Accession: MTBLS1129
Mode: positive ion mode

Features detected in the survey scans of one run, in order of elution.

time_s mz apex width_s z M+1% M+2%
165 453.205 2.8e3 2 - - -
166 263.138 9.0e3 3 - - -
166 360.235 4.6e3 2 - - -
166 343.128 9.7e3 2 - - -
166 456.233 6.5e3 2 2 58 -
166 607.978 2.8e3 2 3 94 -
167 456.487 6.2e3 2 2 28 -
167 139.988 5.1e3 68 - - -
167 492.649 3.8e3 2 - - -
167 397.229 3.8e3 2 - - -
167 437.738 3.1e3 2 - - -
167 273.955 6.5e3 10 - - -
167 583.649 3.5e3 2 3 57 -
167 518.980 2.7e3 2 - - -
167 441.787 6.9e3 2 2 51 -
167 389.486 4.0e3 2 2 39 -
167 882.563 3.6e3 3 1 57 -
167 389.737 3.2e3 3 - - -
167 294.860 3.2e3 2 - - -
167 441.791 6.8e3 2 - - -
168 481.495 6.2e3 2 2 45 -
168 245.135 6.1e3 2 - - -
168 481.747 5.7e3 2 - - -
168 126.991 5.1e3 33 - - -
168 278.184 2.8e3 2 - - -
168 255.945 1.3e4 57 - - -
168 609.293 1.2e4 2 1 43 -
168 305.153 1.1e4 2 2 35 -
168 555.360 3.9e3 3 - - -
168 278.027 3.3e3 15 - - -
168 472.777 2.7e3 2 - - -
169 236.073 4.2e3 6 - - -
169 173.929 3.2e3 171 - - -
170 218.977 4.8e3 2 - - -
170 481.262 1.7e4 2 1 19 -
170 498.943 3.4e3 2 - - -
171 645.820 2.8e3 3 - - -
171 307.483 2.0e4 3 2 22 -
171 431.997 8.4e3 2 1 21 -
171 597.989 4.5e3 3 1 26 -
